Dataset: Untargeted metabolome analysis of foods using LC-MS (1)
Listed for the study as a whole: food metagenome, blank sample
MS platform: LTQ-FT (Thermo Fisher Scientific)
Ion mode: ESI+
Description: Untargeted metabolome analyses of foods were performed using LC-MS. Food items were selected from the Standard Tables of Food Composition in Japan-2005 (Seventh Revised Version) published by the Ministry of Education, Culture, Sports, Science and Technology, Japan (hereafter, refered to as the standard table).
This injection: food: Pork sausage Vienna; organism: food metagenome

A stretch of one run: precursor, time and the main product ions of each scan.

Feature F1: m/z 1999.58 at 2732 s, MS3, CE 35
large, 50-100%: 1970.7136
medium, 10-50%: 1919.7761, 1932.6770, 1935.1440, 1936.7629, 1937.9199, 1959.0161, 1964.7878, 1973.1052, 1975.8372, 1979.4041, 1987.3311, 1995.7461
small, 0-10%: 1650.1282, 1760.1846, 1862.7537, 1939.8528, 1953.2375, 1968.9995, 1976.6511, 1992.6282, 1996.6936

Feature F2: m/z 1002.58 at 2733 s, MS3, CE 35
large, 50-100%: 853.0868
medium, 10-50%: 623.4419, 662.4657, 714.2274, 742.3701, 771.9250, 889.5161
small, 0-10%: 984.4031

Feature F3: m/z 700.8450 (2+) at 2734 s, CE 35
large, 50-100%: 1002.5750
medium, 10-50%: 286.1625, 399.2247, 635.2686, 668.0191, 676.1092, 864.8050, 910.5386, 1140.4493, 1269.6041
small, 0-10%: 229.2565, 546.3268, 559.1397, 689.1026, 702.7301, 807.6280, 825.5870, 846.1581, 870.8640, 917.5827, 984.5502, 1011.4565

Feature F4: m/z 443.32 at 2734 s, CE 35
large, 50-100%: 231.0971, 312.2264
medium, 10-50%: 213.0150, 267.1929, 425.3378, 426.8979, 434.5138
small, 0-10%: 185.0829, 227.2352, 245.1115, 282.2602, 358.3239, 383.3531, 397.4362, 412.3146

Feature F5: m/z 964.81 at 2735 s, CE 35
large, 50-100%: 769.4654, 895.0373, 910.2740, 927.6964
medium, 10-50%: 657.0732, 718.6404, 725.5106, 729.4578, 786.5960, 848.2025, 866.2183, 896.9600, 929.5485
small, 0-10%: 707.2805, 825.9080, 857.3482, 945.3774

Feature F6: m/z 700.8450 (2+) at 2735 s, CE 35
large, 50-100%: 1002.5458
medium, 10-50%: 371.2055, 399.1936, 609.3611, 635.3585, 683.1271, 827.1765, 832.7138, 910.4122, 1003.6077, 1140.2621, 1269.4951, 1270.6384
small, 0-10%: 400.1891, 636.0259, 647.3690, 672.2653, 676.8392, 792.3760, 797.2443, 838.9955, 1085.9526

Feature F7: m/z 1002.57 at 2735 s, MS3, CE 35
large, 50-100%: 863.8799
medium, 10-50%: 370.4870, 642.3201

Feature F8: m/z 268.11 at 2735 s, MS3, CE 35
large, 50-100%: 212.0594
small, 0-10%: 252.2002

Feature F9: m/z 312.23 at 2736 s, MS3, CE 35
large, 50-100%: 212.9985, 267.1008
small, 0-10%: 295.2680

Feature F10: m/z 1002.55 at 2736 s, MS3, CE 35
large, 50-100%: 792.3258, 966.8319
medium, 10-50%: 399.1391, 423.2695, 494.2491, 576.8813, 595.6124, 649.4495, 710.2354, 724.4738, 742.4087, 796.2393, 825.5750, 835.6074, 853.3999, 871.4915, 889.5040, 948.3809, 983.9727, 984.8840
small, 0-10%: 456.2892, 887.2377

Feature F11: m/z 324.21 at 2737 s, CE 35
large, 50-100%: 268.1315

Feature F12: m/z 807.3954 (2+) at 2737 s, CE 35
large, 50-100%: 612.4029, 911.2618, 1002.4245
medium, 10-50%: 732.1826, 747.6667, 754.2414, 772.7131, 786.2507, 787.6883, 789.3264, 793.1752, 795.1783, 855.7829, 866.4488, 871.5949, 878.1898, 892.6885, 956.6849, 959.4587, 965.0538, 971.6436, 1001.5369

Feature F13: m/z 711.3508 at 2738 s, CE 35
large, 50-100%: 461.1833, 479.0867, 580.2170, 693.3101
medium, 10-50%: 361.9733, 570.1758, 596.1981, 597.9941, 598.8840, 631.3016, 645.9160, 664.9388, 675.2220, 688.0407, 702.5928
small, 0-10%: 549.1414, 554.8325, 566.1597, 608.6940, 629.6092, 657.3235, 689.2583

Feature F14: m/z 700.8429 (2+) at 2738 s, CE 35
large, 50-100%: 1002.6074
medium, 10-50%: 399.1360, 440.9597, 470.0719, 676.0213, 725.4263, 777.2405, 781.1859, 792.7125, 799.8388, 822.4579, 837.6280, 870.1733, 871.0398, 910.4250, 974.9763, 985.1723, 987.0662, 1140.3367, 1269.7413
small, 0-10%: 815.0548, 943.5669

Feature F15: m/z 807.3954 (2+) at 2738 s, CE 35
large, 50-100%: 1002.4983
medium, 10-50%: 612.3860
small, 0-10%: 329.2990, 349.2804, 594.4194, 613.2942, 694.1422, 710.5257, 742.3740, 746.4359, 758.0613, 787.8821, 792.2809, 858.0502, 870.5743, 881.2220, 921.1594, 983.6982, 1003.6001, 1078.0548, 1172.5239, 1246.3861

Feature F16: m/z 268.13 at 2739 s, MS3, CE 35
large, 50-100%: 212.0676
small, 0-10%: 252.1142

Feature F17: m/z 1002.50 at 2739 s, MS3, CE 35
large, 50-100%: 871.4094
medium, 10-50%: 326.1978, 329.5094, 512.2469, 532.4014, 607.1367, 659.6489, 661.2521, 697.5541, 714.5900, 724.1689, 724.7756, 729.4924, 742.4674, 778.5995, 835.6007, 853.4761, 966.4247, 984.5604
small, 0-10%: 369.8250, 370.4389, 917.7397

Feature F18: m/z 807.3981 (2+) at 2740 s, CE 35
large, 50-100%: 612.4410, 1002.4968
medium, 10-50%: 698.4147, 765.6299, 780.3332, 788.4227, 796.2251, 865.1497, 920.4612, 922.9164, 942.6950, 966.3970, 1172.4139
small, 0-10%: 771.1332, 772.4576, 792.3734, 871.6752, 910.6196, 956.9013, 989.9961, 991.2651, 1207.4902

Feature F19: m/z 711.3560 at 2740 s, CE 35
large, 50-100%: 461.1922, 479.0409, 580.2720, 693.2990
medium, 10-50%: 362.1746, 597.2916, 603.7993, 661.2499, 672.2297, 675.1326, 688.0114, 701.9129
small, 0-10%: 241.1584, 380.2881, 425.6698, 524.0979, 536.3174, 544.1186, 599.1987, 686.4516, 687.0546, 702.6813

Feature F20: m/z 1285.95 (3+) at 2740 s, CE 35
large, 50-100%: 1906.0846, 1974.4530
medium, 10-50%: 1419.5663, 1929.4830, 1933.0413, 1984.4200
small, 0-10%: 1016.4330, 1127.9805, 1201.6338, 1327.3831, 1391.3364, 1420.3730, 1455.4778, 1558.9141, 1695.3607, 1730.2943, 1790.1355, 1827.0502, 1834.1422, 1926.0228, 1957.8392, 1978.9879

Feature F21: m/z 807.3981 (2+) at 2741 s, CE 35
large, 50-100%: 612.3924, 1002.6324
small, 0-10%: 694.9068, 732.7460, 747.4487, 771.9349, 773.9659, 774.8412, 779.7151, 792.4094, 811.9283, 828.2394, 838.2769, 839.0777, 871.4537, 943.6267, 984.4186, 1003.7098, 1022.7158, 1115.7256, 1172.5232, 1353.8678

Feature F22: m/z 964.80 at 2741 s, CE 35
large, 50-100%: 896.9116, 928.0302, 945.7161, 946.7642, 953.4560
medium, 10-50%: 488.7434, 678.4579, 775.5063, 778.1722, 811.7253, 818.3519, 824.7385, 852.5128, 858.6451, 879.5881, 883.2437, 902.8045, 914.6973, 919.0587, 927.1574, 938.5917, 952.5335

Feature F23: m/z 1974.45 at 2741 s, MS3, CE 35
large, 50-100%: 1912.6228, 1960.3672
medium, 10-50%: 1929.6057, 1933.3704, 1953.3955, 1957.4929, 1968.2754
small, 0-10%: 1058.4965, 1845.5437, 1886.9412, 1908.7241, 1916.2388, 1927.7087, 1930.2766, 1940.7461, 1947.8918, 1948.9119, 1952.4277, 1969.0999

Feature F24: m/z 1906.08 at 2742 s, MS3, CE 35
large, 50-100%: 1841.5576
medium, 10-50%: 903.3915, 1810.4282, 1820.5819, 1832.8612, 1857.6154, 1867.2871, 1874.0441, 1878.1907
small, 0-10%: 1749.1652, 1753.5293, 1757.8588, 1789.0256, 1819.0238, 1822.2802, 1866.3654, 1870.8624, 1882.0641, 1891.9010, 1893.2921, 1900.5822, 1903.9340

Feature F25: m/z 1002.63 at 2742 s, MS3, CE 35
large, 50-100%: 871.3785, 984.4385
medium, 10-50%: 466.3104, 512.2814, 528.3477, 613.3907, 661.3323, 724.3796, 742.3307, 835.3390, 853.6044
small, 0-10%: 381.3392, 407.3432, 595.2696, 649.4780, 659.5506, 663.1459, 685.6171, 780.7196, 792.6796, 809.5178, 817.4189

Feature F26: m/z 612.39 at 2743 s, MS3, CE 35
large, 50-100%: 595.4739
medium, 10-50%: 464.1240, 478.3657, 481.3463, 482.3201, 496.2909, 566.3886, 567.4959, 577.2664, 584.3804, 594.6279
small, 0-10%: 295.2350, 371.4763, 398.1934, 424.2801, 425.2640, 436.3922, 499.1286, 509.0121, 510.6813, 513.3956, 578.1005

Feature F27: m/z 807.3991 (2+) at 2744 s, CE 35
large, 50-100%: 612.2614, 1002.4764
medium, 10-50%: 623.1026, 763.6164, 867.1683, 877.4045, 924.7048, 948.3301, 975.2830, 983.6553, 988.6521, 1047.7854
small, 0-10%: 503.2938, 780.6273, 795.0204, 837.0734, 907.7647, 994.7454, 1041.9141, 1102.3210, 1124.0016, 1172.6575

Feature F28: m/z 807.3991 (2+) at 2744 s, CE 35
large, 50-100%: 612.2828, 1002.5071
medium, 10-50%: 1003.5285, 1172.6469
small, 0-10%: 595.1470, 677.0323, 765.1039, 782.4677, 790.2789, 792.8492, 829.6369, 869.2097, 888.4753, 909.2332, 951.6740, 957.5178, 994.9241, 1027.6213, 1047.3105, 1112.6591, 1285.5228, 1353.6208

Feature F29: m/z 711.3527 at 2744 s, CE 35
large, 50-100%: 479.0623, 580.2027, 675.1205, 693.4983
medium, 10-50%: 379.8962, 461.0318, 505.4232, 602.6171, 609.4011
small, 0-10%: 582.3125, 612.6334

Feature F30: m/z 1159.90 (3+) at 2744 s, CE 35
large, 50-100%: 1631.5426, 1963.6840
medium, 10-50%: 1110.6504, 1245.9141, 1373.9709, 1442.3430, 1451.4189, 1587.7982, 1588.4817, 1937.1306, 1970.2990, 1978.2479, 1981.0055, 1987.0248, 1994.7133
small, 0-10%: 730.4512, 1338.2406, 1338.9156, 1622.8268, 1850.7640, 1900.0424, 1953.4371
